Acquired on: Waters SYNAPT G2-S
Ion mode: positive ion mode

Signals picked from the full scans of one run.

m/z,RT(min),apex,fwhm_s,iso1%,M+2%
170.128,3.74,7.9e3,4,9,-
252.169,3.74,8.4e2,5,-,-
306.307,3.75,5.6e2,24,-,-
751.228,3.77,1.2e3,6,-,-
179.036,3.77,5.0e2,5,-,-
800.244,3.80,6.6e2,5,-,-
801.242,3.80,5.4e2,6,41,-
759.222,3.95,8.0e2,14,-,-
104.992,4.14,6.6e2,26,-,-
262.981,4.17,6.1e2,11,-,-
832.237,4.22,7.5e2,7,-,-
684.200,4.26,7.3e2,35,-,-
176.875,4.29,7.4e2,4,-,-
420.966,4.29,5.2e2,11,-,-
278.952,4.31,1.6e3,5,-,-
136.939,4.31,6.7e2,6,-,-
375.212,4.31,6.1e2,6,-,-
360.955,4.31,5.1e2,9,-,-
262.979,4.46,7.8e2,17,-,-
266.035,4.46,6.3e2,14,-,-
338.966,4.49,6.3e2,23,-,-
104.992,4.51,9.0e2,22,-,-
247.003,4.51,7.8e2,23,-,-
309.010,4.51,5.4e2,17,-,-
760.217,4.54,5.7e2,54,43,-
515.535,4.56,6.3e2,26,-,-
322.988,4.58,1.3e3,23,27,-
101.008,4.58,1.2e3,59,-,-
198.975,4.58,5.0e2,29,-,-
124.024,4.60,1.1e4,82,17,-
143.030,4.60,1.8e3,37,-,-
140.002,4.60,1.5e3,62,-,-
307.011,4.60,1.1e3,26,-,-
142.035,4.66,1.8e3,78,-,-
256.963,4.69,1.9e3,35,-,-
240.986,4.71,4.4e3,35,21,-
225.009,4.71,3.7e3,33,-,-
227.007,4.71,1.1e3,31,-,-
285.041,4.71,6.8e2,18,-,-
243.019,4.71,5.2e2,27,-,-
126.022,4.72,1.6e3,69,-,-
143.018,4.72,6.6e2,28,-,-
382.997,4.74,5.3e2,37,-,-
182.998,4.74,5.1e2,35,-,-
194.117,4.78,6.4e2,13,-,-
226.010,4.79,1.3e3,30,-,-
242.984,4.79,7.6e2,33,-,-
144.031,4.79,5.1e2,28,-,-
758.222,4.81,6.9e2,14,-,-
297.143,4.83,5.3e2,13,-,-
404.991,4.89,7.2e2,10,-,-
104.992,4.91,2.6e3,6,-,-
247.003,4.91,2.2e3,7,-,-
262.980,4.91,1.7e3,5,-,-
344.982,4.91,1.1e3,5,-,-
128.953,4.91,6.2e2,4,-,-
389.013,4.91,6.0e2,5,-,-
832.239,4.99,7.7e2,16,-,-
834.235,5.04,5.1e2,10,-,-
685.205,5.18,5.0e2,9,-,-
760.220,5.30,5.3e2,18,-,-
758.211,5.31,6.4e2,8,-,-
710.205,5.48,6.4e2,8,-,-
752.236,5.51,5.0e2,5,-,-
194.117,5.60,7.9e2,25,-,-
515.536,5.62,4.9e2,43,-,-
832.244,5.68,5.1e2,10,-,-
212.237,5.78,5.5e2,45,-,-
685.202,5.83,5.6e2,39,-,-
833.239,5.83,5.1e2,41,-,-
760.220,5.90,6.4e2,33,-,-
759.220,5.96,7.1e2,33,-,-
225.010,6.03,5.2e2,20,-,-
751.231,6.15,8.7e2,29,-,-
832.239,6.15,6.7e2,17,-,-
362.369,6.23,4.9e2,21,-,-
684.201,6.35,8.5e2,20,-,-
686.198,6.67,5.3e2,17,41,-
758.219,6.72,1.1e3,84,-,-
833.241,6.72,6.0e2,34,-,-
684.195,6.75,7.3e2,5,-,-
208.169,7.04,6.3e2,40,-,-
834.234,7.19,5.0e2,8,-,-
751.235,7.26,6.0e2,8,-,-
486.501,7.48,7.0e2,56,-,-
230.140,7.53,5.1e2,12,-,-
156.065,7.66,5.6e2,46,-,-
751.229,7.68,5.1e2,32,-,-
684.206,7.70,6.0e2,14,59,-
684.199,7.86,8.4e2,48,-,-
126.022,7.96,5.6e2,30,-,-
758.219,8.00,1.0e3,43,-,-
686.199,8.15,5.1e2,5,-,-
685.201,8.27,5.4e2,53,-,-
760.219,8.52,5.7e2,7,-,-
832.240,8.54,5.2e2,8,-,-
299.109,8.55,8.9e2,9,24,-
299.149,8.55,7.4e2,10,-,-
401.119,8.55,5.9e2,7,24,-
385.147,8.55,5.0e2,10,-,-
236.149,8.57,1.5e3,5,-,-
315.083,8.57,1.3e3,9,12,-
208.169,8.57,5.0e2,43,-,-
375.097,8.59,6.6e2,14,-,-
362.369,8.65,4.9e2,6,-,-
759.224,8.77,5.3e2,15,-,-
416.857,8.79,5.3e2,6,-,-
316.906,8.80,1.9e3,10,12,17
280.963,8.80,1.0e3,11,-,-
218.929,8.82,9.5e2,13,17,26
182.987,8.82,5.4e2,12,-,-
180.974,8.84,6.8e2,12,-,-
158.950,8.84,5.3e2,16,-,-
832.236,8.90,5.2e2,59,51,-
684.200,8.92,7.5e2,86,-,-
161.980,8.94,7.4e2,22,-,-
138.055,8.99,5.2e2,29,-,-
385.145,9.14,5.9e2,30,-,-
751.234,9.22,5.7e2,11,-,-
299.109,9.26,1.2e3,29,-,-
758.223,9.29,6.0e2,11,-,-
685.205,9.29,5.7e2,5,-,-
751.228,9.52,5.5e2,21,-,-
684.203,9.59,7.1e2,17,-,-
759.219,9.63,5.7e2,24,-,-
316.906,9.64,8.3e2,23,-,-
218.930,9.64,7.8e2,38,-,-
208.169,9.66,5.4e2,21,-,-
758.225,9.68,6.9e2,10,-,-
212.237,9.79,6.1e2,72,-,-
684.200,9.98,9.7e2,14,-,-
156.065,10.01,6.9e2,12,-,-
254.101,10.08,1.1e3,100,-,-
759.219,10.15,6.2e2,12,-,-
126.055,10.18,8.8e2,68,-,-
514.532,10.22,6.9e2,57,-,-
832.236,10.30,5.2e2,13,-,-
758.218,10.38,8.1e2,75,-,-
685.199,10.47,5.0e2,16,-,-
758.223,10.53,5.3e2,11,-,-
226.107,10.57,2.7e3,203,-,-
832.239,10.57,5.9e2,15,-,-
236.148,10.65,2.2e3,196,-,-
306.305,10.65,5.7e2,104,-,-
313.139,10.82,7.0e2,8,-,-
458.469,10.85,7.0e2,27,-,-
684.200,10.85,6.9e2,47,31,-
208.169,10.85,5.3e2,11,-,-
760.209,10.99,5.5e2,8,36,-
297.143,11.09,4.6e4,193,14,-
487.157,11.19,5.6e2,11,-,-
299.149,11.21,1.2e3,132,-,-
283.128,11.21,8.2e2,126,-,-
759.220,11.46,5.7e2,10,-,-
401.115,11.78,5.9e2,16,-,-
213.072,11.81,5.0e2,23,-,-
313.138,11.83,7.0e2,20,-,-
385.145,11.87,6.2e2,54,-,-
101.008,11.87,5.0e2,13,-,-
401.120,11.91,9.3e2,18,-,-
299.109,11.96,1.6e3,36,-,-
315.083,11.99,1.4e3,96,-,-
306.305,12.03,5.7e2,24,-,-
182.159,12.06,6.6e2,5,-,-
182.238,12.06,6.5e2,3,-,-
182.181,12.08,8.6e2,13,-,-
115.424,12.10,1.3e3,8,-,-
115.496,12.10,1.0e3,6,-,-
115.281,12.10,8.8e2,22,-,-
182.132,12.10,7.3e2,7,-,-
115.865,12.13,1.5e3,16,-,-
115.362,12.13,1.3e3,16,-,-
115.457,12.13,1.2e3,10,-,-
182.263,12.13,1.2e3,7,-,-
115.378,12.13,1.1e3,14,-,-
115.430,12.13,1.1e3,15,-,-
115.414,12.13,1.1e3,8,-,-
182.286,12.13,1.1e3,7,-,-
115.268,12.13,1.0e3,8,-,-
115.285,12.13,9.4e2,9,-,-
115.879,12.13,9.3e2,24,-,-
115.943,12.13,9.2e2,20,-,-
182.216,12.13,8.0e2,8,-,-
116.390,12.13,7.9e2,13,-,-
115.527,12.13,7.4e2,8,-,-
182.110,12.13,7.4e2,17,-,-
182.100,12.13,7.0e2,9,-,-
182.323,12.13,7.0e2,10,-,-
115.437,12.13,6.9e2,13,-,-
182.343,12.13,6.6e2,13,-,-
117.908,12.13,5.3e2,8,-,-
118.489,12.13,5.2e2,13,-,-
115.370,12.14,1.5e3,6,-,-
182.824,12.14,1.3e3,10,-,-
115.346,12.14,1.3e3,13,-,-
115.447,12.14,1.2e3,27,-,-
115.388,12.14,1.2e3,7,-,-
182.191,12.14,1.1e3,20,-,-
115.250,12.14,1.1e3,16,-,-
182.316,12.14,1.1e3,13,-,-
